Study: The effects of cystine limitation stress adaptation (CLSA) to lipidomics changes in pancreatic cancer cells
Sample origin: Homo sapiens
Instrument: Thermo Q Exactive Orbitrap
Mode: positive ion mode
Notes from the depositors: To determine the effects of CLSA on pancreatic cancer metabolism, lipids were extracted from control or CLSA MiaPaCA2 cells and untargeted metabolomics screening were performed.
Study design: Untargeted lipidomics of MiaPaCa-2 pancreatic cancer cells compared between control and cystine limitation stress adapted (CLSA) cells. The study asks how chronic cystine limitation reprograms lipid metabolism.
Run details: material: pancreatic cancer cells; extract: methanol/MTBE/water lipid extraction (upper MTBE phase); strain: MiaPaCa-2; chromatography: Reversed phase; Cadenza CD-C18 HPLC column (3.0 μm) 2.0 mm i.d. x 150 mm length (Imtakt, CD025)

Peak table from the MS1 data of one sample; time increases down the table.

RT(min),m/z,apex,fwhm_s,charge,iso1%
21.53,344.2433,7.8e5,14,-,-
21.53,376.2332,7.6e5,19,-,-
21.53,348.2018,7.4e5,25,-,-
21.53,402.2853,7.3e5,23,-,-
21.53,320.2069,7.0e5,20,-,-
21.53,364.2563,6.5e5,28,-,-
21.53,288.2170,6.3e5,25,-,-
21.53,168.1384,6.2e5,22,-,-
21.53,434.2750,6.0e5,20,-,-
21.53,290.1961,5.9e5,33,-,-
21.53,350.2535,5.2e5,17,-,-
21.53,194.1540,5.1e5,20,-,-
21.58,676.5276,5.3e6,12,-,-
21.58,822.6367,5.0e6,14,1,42
21.58,836.6139,2.0e6,14,1,48
21.58,766.5748,1.6e6,9,-,-
21.58,706.5377,1.6e6,12,-,-
21.58,637.5599,1.5e6,13,-,-
21.58,784.6217,1.2e6,14,-,-
21.58,203.6565,8.1e5,11,-,-
21.64,726.5404,1.4e6,17,-,-
21.64,379.2158,6.9e5,9,-,-
21.64,452.2491,6.9e5,17,-,-
21.67,548.5040,2.0e6,10,-,-
21.67,540.4990,1.2e6,20,-,-
21.71,850.6680,5.5e6,13,1,51
21.71,624.5562,4.2e6,16,1,43
21.71,805.6786,1.5e6,20,-,-
21.71,763.6344,6.2e5,24,-,-
21.71,216.1596,3.9e5,14,-,-
21.71,242.2843,3.5e5,17,-,-
21.75,838.6308,3.6e6,11,-,-
21.75,846.6707,9.2e5,16,-,-
21.75,735.5764,4.1e5,10,-,-
21.81,770.5690,5.9e6,10,1,57
21.81,667.6711,5.0e6,10,-,-
21.81,758.6054,4.0e6,15,1,56
21.81,548.5399,2.3e6,10,-,-
21.81,625.6243,1.3e6,10,-,-
21.81,196.1697,4.6e5,36,-,-
21.86,598.5407,5.5e6,15,1,47
21.86,822.6001,3.5e6,12,1,39
21.86,889.7368,3.0e6,15,1,44
21.86,716.5585,1.3e6,11,-,-
21.86,688.5864,1.3e6,16,-,-
21.86,944.7024,1.3e6,13,-,-
21.86,875.7199,1.1e6,15,1,86
21.86,787.8961,1.1e6,10,-,-
21.86,804.5736,9.3e5,14,-,-
21.88,768.5894,3.0e6,14,1,49
21.88,846.6363,2.4e6,11,-,-
21.88,197.1524,2.1e6,19,-,-
21.88,618.5462,1.6e6,9,-,-
21.88,392.2876,1.3e6,201,-,-
21.88,197.4035,5.0e5,17,-,-
21.93,810.5983,5.0e6,21,1,54
21.93,799.6059,2.6e6,11,2,100
21.93,874.6676,1.7e6,11,-,-
21.93,848.6140,4.9e5,26,1,80
21.95,732.5890,4.0e6,12,1,39
21.95,572.5251,3.7e6,9,1,38
21.95,662.5719,3.0e6,13,1,48
21.95,822.6362,2.9e6,13,1,59
21.95,806.6056,1.7e6,13,-,-
21.99,730.5744,4.6e6,23,-,-
21.99,970.7189,3.6e6,20,1,56
21.99,810.6354,1.5e6,9,-,-
22.02,863.7212,2.8e6,11,1,54
22.02,190.6485,1.3e6,11,-,-
22.02,849.7048,1.2e6,11,-,-
22.08,756.5894,5.3e6,12,-,-
22.08,784.5829,4.4e6,16,1,44
22.08,754.5741,4.4e6,14,-,-
22.08,672.5921,2.0e6,12,1,46
22.08,644.5975,7.8e5,26,-,-
22.08,624.5563,7.0e5,16,-,-
22.13,797.5889,1.1e6,15,-,-
22.13,719.5775,1.0e6,13,-,-
22.13,833.6494,9.6e5,10,-,-
22.13,346.2587,7.9e5,13,-,-
22.13,240.2322,7.0e5,47,-,-
22.13,386.2537,6.5e5,20,-,-
22.13,180.1383,5.7e5,16,-,-
22.13,246.1336,4.8e5,16,-,-
22.13,223.0964,3.9e5,21,-,-
22.19,892.6786,4.9e6,13,1,47
22.19,808.6213,2.0e6,13,-,-
22.19,918.6875,1.6e6,13,-,-
22.19,798.5996,1.6e6,22,-,-
22.19,782.6478,1.3e6,16,-,-
22.19,392.2644,9.3e5,16,-,-
22.19,376.2692,8.0e5,16,-,-
22.19,364.2689,4.5e5,15,-,-
22.19,358.2222,4.2e5,68,-,-
22.24,624.6407,5.3e6,13,1,52
22.24,638.6556,4.1e6,13,-,-
22.24,704.6546,3.6e6,13,-,-
22.24,688.6239,3.2e6,13,1,63
22.24,702.6400,2.0e6,13,1,55
22.24,716.6549,1.9e6,13,-,-
